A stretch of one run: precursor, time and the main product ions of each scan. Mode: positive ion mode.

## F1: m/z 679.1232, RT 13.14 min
172.037:67 185.082:43 194.020:58 198.031:50 211.991:100 274.006:49 299.313:43 303.059:62 329.076:188 330.082:81 333.046:42 342.125:42 351.056:163 373.041:999 374.045:121 375.046:51 495.259:208 496.266:72 536.230:75 551.320:159 552.337:72 607.398:63 608.385:59 619.253:44 663.449:67 664.469:53 675.506:53 677.449:45

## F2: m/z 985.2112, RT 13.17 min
194.023:128 240.099:27 291.006:25 315.260:25 329.074:137 351.058:60 353.041:28 355.030:26 355.067:31 367.038:87 368.019:25 368.043:27 369.032:55 373.040:999 374.041:77 375.041:111 376.043:25 405.003:34 492.233:32 547.259:27 589.268:26 678.227:32 679.140:246 680.130:37 681.121:29 723.091:26 737.481:31 982.376:30

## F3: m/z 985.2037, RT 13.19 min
194.023:51 261.077:24 271.084:28 307.113:22 329.079:157 330.086:21 331.078:26 351.063:102 352.068:51 367.029:24 369.036:76 369.086:24 369.119:24 370.044:23 373.040:999 374.055:83 375.037:51 429.271:24 503.123:27 563.097:22 566.066:23 587.389:23 676.212:23 679.130:168 679.291:40 680.128:44 717.089:22 725.102:24

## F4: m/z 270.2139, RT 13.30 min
99.060:57 108.071:60 110.061:49 135.122:60 138.057:56 140.106:301 141.114:61 149.108:47 153.056:56 167.113:237 168.102:488 169.099:85 170.091:47 178.082:45 179.116:82 180.140:75 207.149:217 212.128:45 214.135:51 217.091:43 224.130:178 225.159:999 225.214:106 226.141:298 226.163:154 227.158:56 230.148:119 270.217:267

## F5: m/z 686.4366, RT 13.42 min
133.038:55 172.041:47 179.113:43 180.023:51 219.087:33 233.036:37 249.056:42 255.134:34 265.112:45 279.105:37 329.073:208 359.029:68 377.043:40 378.129:39 380.176:35 381.189:44 382.085:58 382.140:59 382.193:38 401.156:40 440.189:33 464.206:34 496.270:56 549.505:34 554.331:38 683.271:48 683.619:35 686.442:999

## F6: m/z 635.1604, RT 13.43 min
172.040:123 180.027:139 198.036:238 287.066:39 329.078:999 330.080:125 331.077:51

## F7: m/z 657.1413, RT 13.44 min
194.022:751 195.020:55 196.016:32 201.022:30 202.005:20 263.045:58 274.010:29 289.061:25 291.040:43 329.082:66 333.048:227 351.060:999 352.063:141 353.054:40 373.039:23

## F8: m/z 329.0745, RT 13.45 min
134.028:35 137.138:35 154.056:45 156.027:105 172.040:238 176.068:38 180.027:145 196.045:61 198.037:999 199.041:82 200.038:33 204.967:34 220.098:33 240.142:35 241.057:50 243.042:58 248.088:34 252.033:41 266.132:34 270.042:77 282.170:35 283.171:34 284.149:36 287.068:176 288.114:45 289.061:48 327.221:43 329.077:393

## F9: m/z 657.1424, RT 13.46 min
194.022:850 195.027:80 196.020:30 201.025:72 263.048:32 274.019:23 329.076:52 333.051:180 334.053:47 335.048:27 351.060:999 352.062:90 353.063:46

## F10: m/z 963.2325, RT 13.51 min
194.022:147 329.073:40 333.055:39 351.059:999 352.062:126 353.056:59 373.036:21 657.137:51

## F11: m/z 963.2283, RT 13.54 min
194.022:171 329.074:36 333.048:38 351.058:999 352.061:154 353.060:61 657.140:28

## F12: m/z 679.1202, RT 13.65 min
150.059:62 173.077:36 179.081:30 194.022:77 195.023:34 198.031:34 204.006:38 213.143:29 307.071:29 313.997:39 327.062:29 329.080:138 351.057:78 355.038:83 373.042:999 374.049:128 375.038:53 439.207:70 440.212:34 495.266:204 551.321:211 552.338:85 591.274:32 607.389:88 608.394:73 663.461:84 664.445:56 677.403:31

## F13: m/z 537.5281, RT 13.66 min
101.065:65 102.090:48 107.087:65 136.077:50 142.048:46 145.100:56 147.117:67 149.088:70 150.072:59 169.932:61 194.025:55 198.036:59 231.054:65 238.153:48 267.087:46 281.296:199 282.280:999 283.203:46 283.288:91 287.170:48 299.308:258 351.066:65 352.063:78 394.232:58 435.262:46 441.274:53 535.266:89 535.485:63

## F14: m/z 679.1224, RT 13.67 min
126.974:29 194.019:125 195.019:29 268.166:27 292.091:33 303.021:27 314.031:33 329.080:102 351.057:99 355.024:68 356.033:69 371.261:27 371.795:27 373.042:999 373.163:33 374.042:92 375.039:49 439.198:58 495.265:176 496.259:49 500.229:29 551.328:107 552.334:38 607.387:98 608.401:44 663.463:104 664.453:49 677.431:39

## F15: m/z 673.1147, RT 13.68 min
99.080:79 137.129:74 147.111:69 172.040:127 178.128:67 188.115:74 194.018:232 209.998:459 211.989:130 224.107:71 265.118:93 269.121:66 277.013:66 298.088:69 329.079:578 331.096:79 351.062:86 366.993:87 367.036:999 367.110:82 367.154:76 368.215:80 368.984:83 373.040:279 393.255:83 422.269:84 623.169:77 654.383:82

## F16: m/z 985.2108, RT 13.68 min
186.125:34 194.019:25 209.082:27 266.121:25 266.989:28 295.127:23 329.073:122 330.080:40 351.060:83 355.050:32 367.022:27 367.048:33 369.040:36 373.045:999 373.142:24 373.420:23 374.048:113 375.044:69 389.010:28 585.146:23 622.417:23 624.030:28 678.199:43 679.129:231 679.292:32 680.129:104 681.143:31 723.111:29

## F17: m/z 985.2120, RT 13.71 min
173.076:26 211.985:27 222.769:25 233.173:26 299.060:26 324.209:35 329.076:116 337.086:23 351.057:46 355.070:25 356.045:31 367.026:30 369.023:36 373.039:999 374.045:111 375.038:94 378.190:26 405.047:26 443.294:25 497.332:25 647.303:23 675.219:36 677.206:34 679.125:235 680.125:80 681.141:23 703.169:24 723.083:31

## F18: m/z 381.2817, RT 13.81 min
112.075:68 125.072:67 126.089:74 157.133:75 158.139:65 166.082:63 178.088:137 180.105:152 190.093:68 205.129:78 216.985:60 225.159:146 234.113:267 235.113:62 235.142:68 236.126:162 237.122:68 261.149:63 263.177:91 264.155:76 267.107:77 279.250:72 291.169:354 322.221:100 336.227:530 337.233:101 379.201:82 381.283:999

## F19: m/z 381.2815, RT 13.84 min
126.087:57 145.131:59 155.120:55 167.093:63 178.089:88 178.127:69 180.101:116 183.097:48 185.069:52 193.086:65 219.037:82 225.156:232 234.115:225 236.134:68 244.053:57 247.016:68 251.121:48 263.179:60 265.153:55 268.171:48 273.161:63 279.166:109 291.166:283 292.174:146 336.226:397 337.225:142 379.268:57 381.284:999

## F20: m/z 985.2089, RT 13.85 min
194.021:29 329.075:102 351.053:43 373.042:999 374.048:141 375.037:82 376.039:22 679.130:173 680.132:34 681.132:36 723.098:42

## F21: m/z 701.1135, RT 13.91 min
104.012:60 153.086:62 157.093:63 180.058:56 188.980:65 194.020:999 245.079:75 267.116:87 267.966:59 273.001:57 329.069:112 333.050:171 351.057:658 352.055:87 353.063:80 355.008:89 355.044:64 371.099:64 373.043:733 374.060:129 387.158:69 392.987:58 544.012:60 544.080:300 591.378:60 686.456:59 699.287:92 701.106:289

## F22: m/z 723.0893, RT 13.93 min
160.001:52 184.977:112 194.019:124 194.040:76 198.042:43 210.002:47 211.098:44 315.007:47 329.067:45 329.168:47 333.056:46 343.047:40 351.051:108 352.062:48 355.032:81 358.197:41 373.038:999 374.037:77 375.039:70 395.024:48 416.082:61 417.240:50 488.767:40 512.109:62 646.047:45 720.407:56 721.262:76 723.082:663

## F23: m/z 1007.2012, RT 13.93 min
181.078:44 194.027:77 219.100:38 252.972:33 329.071:91 337.112:41 345.043:39 351.059:328 373.042:191 389.009:55 395.032:34 395.135:45 414.023:43 544.073:248 544.176:53 545.085:59 607.082:39 683.107:65 701.046:107 701.107:999 702.114:414 703.103:71 704.134:37 719.280:36 723.099:119 724.096:61 725.096:51 759.237:50

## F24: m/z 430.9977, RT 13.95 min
126.086:57 137.092:42 163.078:42 168.175:62 182.124:61 194.019:91 204.011:85 204.042:57 210.063:42 243.063:41 250.032:59 258.023:84 274.014:198 288.029:50 296.006:61 311.031:49 311.068:42 313.033:54 314.001:66 355.029:267 373.044:999 374.044:95 375.044:120 384.301:44 389.170:69 429.185:48 429.256:43 429.296:72

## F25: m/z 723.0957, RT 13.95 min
194.018:116 201.029:78 236.024:58 242.934:62 274.014:101 276.030:42 351.059:83 353.080:53 355.030:108 372.991:48 373.042:999 374.013:53 374.047:89 375.038:55 389.170:49 395.040:41 412.988:41 413.033:122 416.133:43 469.266:40 481.225:42 483.010:41 519.996:40 524.202:42 664.051:69 685.428:63 721.295:48 723.097:800

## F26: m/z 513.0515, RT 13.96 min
101.061:70 127.077:94 132.992:60 134.942:75 135.009:77 183.050:78 226.018:77 227.083:73 229.055:74 234.009:76 247.023:62 253.997:82 262.016:97 274.010:138 276.031:138 285.159:65 309.049:67 355.031:174 373.039:999 373.149:76 374.016:76 374.045:194 375.043:195 376.040:106 383.190:63 433.292:105 452.905:73 465.166:63

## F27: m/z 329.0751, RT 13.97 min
126.035:31 126.095:48 156.022:98 159.115:35 168.092:30 172.039:235 174.785:29 180.026:144 181.030:33 184.973:40 198.037:999 199.041:64 202.053:35 203.145:36 205.068:36 214.055:38 223.002:33 241.055:44 241.072:52 242.015:33 242.130:33 270.043:35 284.149:73 286.222:30 287.070:170 289.066:55 327.135:33 329.077:373

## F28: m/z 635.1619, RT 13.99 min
172.037:73 180.025:116 194.018:21 198.035:176 287.068:54 329.076:999 330.079:97 331.072:44 355.031:29 373.038:149

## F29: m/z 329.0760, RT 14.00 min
156.030:89 169.057:42 172.042:261 173.036:30 177.100:32 179.996:30 180.027:336 181.037:41 192.104:40 194.967:86 197.052:51 198.037:999 200.028:31 210.996:34 219.104:35 228.054:31 229.114:33 236.161:35 242.048:65 270.040:39 282.080:31 282.182:39 283.130:39 287.064:285 288.053:40 289.068:34 292.204:35 329.078:382

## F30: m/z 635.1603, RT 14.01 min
172.042:110 180.027:180 194.023:51 198.037:238 199.036:31 241.054:24 287.073:44 329.078:999 330.080:155 331.070:62 355.033:29 373.042:269 374.049:69 431.001:44

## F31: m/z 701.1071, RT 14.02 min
175.028:90 194.021:850 195.028:115 196.020:80 201.029:49 247.988:46 311.064:42 314.029:53 329.083:71 333.049:113 351.060:999 352.055:45 353.061:59 355.030:95 355.069:50 373.042:869 374.045:154 375.043:130 413.033:45 429.091:39 431.003:75 432.994:44 498.984:44 535.021:37 544.074:382 546.074:50 698.456:54 701.107:318

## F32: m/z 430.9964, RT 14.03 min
154.998:28 158.969:28 177.091:28 182.125:29 192.048:38 194.020:56 204.004:79 226.948:27 230.017:36 242.929:48 248.046:36 249.173:30 270.017:32 274.011:127 276.027:48 288.021:88 305.047:32 306.943:29 311.039:106 315.133:34 329.060:72 354.988:28 355.029:307 356.030:36 373.043:999 374.045:199 375.042:75 429.315:46

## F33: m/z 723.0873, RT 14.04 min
99.092:41 175.029:50 184.974:36 194.022:39 274.014:77 276.021:38 314.001:37 347.064:44 351.063:35 355.034:76 356.029:34 357.019:35 372.042:46 372.953:38 373.042:999 374.008:42 374.043:191 375.045:77 376.044:41 413.037:45 432.985:35 535.025:47 584.082:37 594.975:33 664.048:63 705.084:77 721.338:41 723.096:766

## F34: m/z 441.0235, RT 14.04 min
135.118:89 174.006:47 184.976:143 190.994:46 192.038:50 194.022:107 203.012:55 203.998:67 218.021:41 221.111:48 230.036:65 235.022:46 270.016:85 274.012:218 275.009:85 276.016:128 283.067:44 284.041:63 288.028:61 295.996:41 311.036:103 329.051:62 355.031:329 356.036:48 373.041:999 374.045:164 375.028:46 413.042:44

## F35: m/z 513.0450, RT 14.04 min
131.008:109 163.000:57 164.001:76 175.032:84 184.974:159 189.042:64 194.026:156 201.063:54 216.916:47 217.002:67 234.083:58 274.010:134 276.022:69 288.022:76 293.161:47 311.046:197 314.015:106 347.063:48 355.029:307 356.021:55 357.011:60 357.039:60 373.040:999 374.050:234 375.039:168 413.029:99 414.029:63 511.224:50

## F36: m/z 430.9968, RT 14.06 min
137.071:44 151.016:37 158.969:46 159.996:66 194.019:104 202.022:57 203.997:58 205.035:38 218.013:37 223.011:49 226.949:66 230.022:57 274.012:226 276.023:167 288.026:59 295.018:37 311.035:66 313.998:59 329.067:52 331.037:50 355.033:169 371.171:53 372.979:60 373.043:999 374.050:145 387.193:43 389.181:40 430.997:62

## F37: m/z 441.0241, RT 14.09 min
104.009:26 135.080:24 192.051:25 194.019:71 204.012:47 205.004:24 220.001:28 234.012:44 236.949:24 239.008:24 243.986:24 258.016:61 263.006:29 270.015:27 274.014:127 276.021:123 286.019:28 287.998:38 288.025:57 309.028:26 311.043:100 312.172:27 314.004:73 355.030:291 371.163:43 373.042:999 374.035:59 375.041:76

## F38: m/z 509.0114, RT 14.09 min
175.012:22 175.031:47 184.983:40 204.001:54 226.014:27 239.017:24 247.994:35 258.022:23 262.002:22 269.989:21 270.021:29 274.014:65 303.799:20 311.037:68 314.007:110 315.041:20 318.027:20 335.986:21 355.030:131 371.141:27 371.168:21 372.998:56 373.041:999 374.045:120 375.043:34 395.016:20 506.339:21 507.332:20

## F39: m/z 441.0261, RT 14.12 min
105.014:27 177.046:37 184.978:53 188.030:25 194.017:68 204.012:58 205.027:26 218.026:34 219.999:27 230.028:35 234.011:30 241.020:35 247.990:38 270.012:37 274.012:90 275.044:34 276.021:79 288.023:43 306.974:33 311.042:121 314.001:114 329.055:69 333.037:30 355.030:253 373.040:999 374.042:193 375.039:63 395.081:29

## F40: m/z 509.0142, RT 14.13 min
175.034:42 184.975:67 194.022:39 220.001:30 222.016:29 243.995:21 247.994:21 274.008:118 276.028:68 314.002:27 329.048:42 355.032:193 372.982:55 373.042:999 373.997:24 374.046:165 375.041:51 395.023:26 413.029:21 441.021:24

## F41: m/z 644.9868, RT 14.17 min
153.090:25 158.961:32 175.032:34 226.960:21 242.931:22 247.996:27 251.027:34 274.006:35 351.051:48 355.036:52 373.041:999 374.043:83 374.964:36 375.035:35 413.031:49 415.032:22 441.024:310 442.034:37 509.012:56 577.457:25

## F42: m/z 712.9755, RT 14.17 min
162.996:22 163.159:30 164.008:27 175.039:58 176.057:25 216.924:22 226.951:108 231.178:22 323.001:22 371.158:30 372.969:22 373.041:999 373.101:26 374.043:165 374.963:37 374.990:27 375.031:59 413.027:82 426.236:23 440.771:23 441.028:478 442.025:67 463.015:22 509.014:75 510.026:23 535.048:25 572.474:28 711.443:21

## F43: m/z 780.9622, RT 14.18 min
158.959:39 226.949:260 311.017:41 320.970:49 351.055:50 373.043:999 374.033:70 374.965:86 376.052:36 377.235:44 441.029:913 442.032:90 443.024:107 447.176:35 456.927:47 462.991:37 463.019:46 481.019:49 508.922:59 509.020:166 576.984:54 577.018:44 603.154:41 723.089:37 777.568:74 777.997:37 778.526:37 778.589:66

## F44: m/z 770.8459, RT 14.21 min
158.963:135 226.950:999 227.956:31 294.938:59 362.926:264 373.044:78 430.912:127 498.904:35

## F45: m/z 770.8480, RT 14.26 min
158.965:95 159.976:42 164.004:39 175.084:42 226.950:999 294.944:49 362.928:174 373.039:271 418.134:47 430.922:140 431.007:54 432.982:66 433.013:43 439.143:45 440.118:63 441.033:169 442.043:48 466.041:45 498.900:50 498.947:47 513.260:48 520.330:43 589.272:46 723.087:43 725.317:45 726.504:45 728.467:58 767.569:46

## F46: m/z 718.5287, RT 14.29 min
97.103:36 130.083:33 135.121:37 163.149:29 193.994:36 237.221:68 238.228:47 239.233:74 265.249:83 266.257:39 280.261:42 282.277:34 308.287:79 311.001:47 313.274:31 320.944:29 323.190:30 328.070:29 329.079:66 339.286:70 351.048:37 373.039:201 480.219:35 575.501:854 576.505:392 577.515:999 578.513:252 579.520:73

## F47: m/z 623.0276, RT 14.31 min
269.931:46 289.946:123 290.927:62 291.940:57 329.955:60 331.951:58 334.944:48 349.964:39 351.965:68 353.957:52 373.046:65 393.972:168 413.983:106 415.970:124 455.988:219 457.993:81 475.994:171 476.988:53 477.988:231 540.006:774 541.010:76 558.015:287 623.036:999

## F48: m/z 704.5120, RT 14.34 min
121.105:33 138.053:62 144.068:37 149.132:46 168.066:90 177.099:35 194.018:77 229.155:308 235.241:47 237.218:43 276.111:105 280.259:56 311.250:36 337.177:70 352.064:36 354.198:42 373.042:79 378.206:96 396.209:63 441.019:34 441.053:33 533.889:46 561.489:81 562.478:95 563.503:999 564.505:486 701.485:36 702.445:38

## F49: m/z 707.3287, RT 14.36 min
126.055:73 138.055:464 144.064:77 168.064:305 186.075:159 217.132:126 220.111:92 229.152:642 276.109:322 292.198:193 309.180:179 312.190:99 312.262:107 329.077:105 337.183:196 338.204:75 339.193:106 351.059:71 373.036:162 374.051:88 378.197:169 380.212:141 381.288:67 396.209:178 563.502:999 564.506:418 565.498:138 566.504:86

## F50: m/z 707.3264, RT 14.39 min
109.066:87 138.054:417 150.055:95 168.066:245 178.083:104 186.072:151 229.153:999 230.153:80 269.113:96 276.106:353 292.201:157 307.166:196 308.167:106 309.174:96 313.195:114 319.026:74 336.184:120 337.181:309 338.207:97 354.203:103 378.200:331 379.208:96 380.229:119 396.212:183 397.218:90 563.496:538 564.502:418 565.486:148

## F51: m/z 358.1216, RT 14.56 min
139.079:51 150.092:59 165.095:160 166.090:126 183.112:68 184.971:66 195.118:71 196.995:60 198.061:51 202.009:94 211.059:62 211.096:890 211.135:53 212.025:53 212.103:999 212.141:58 213.107:156 220.990:131 225.977:62 235.033:53 236.056:59 239.146:60 260.054:76 265.198:57 294.065:58 296.059:62 312.194:55 358.122:88

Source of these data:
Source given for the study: Colostethus panamansis
Mass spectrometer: maXis
Extract: ethyl acetate
Setting: ventral skin
Medium: R2A broth
Study: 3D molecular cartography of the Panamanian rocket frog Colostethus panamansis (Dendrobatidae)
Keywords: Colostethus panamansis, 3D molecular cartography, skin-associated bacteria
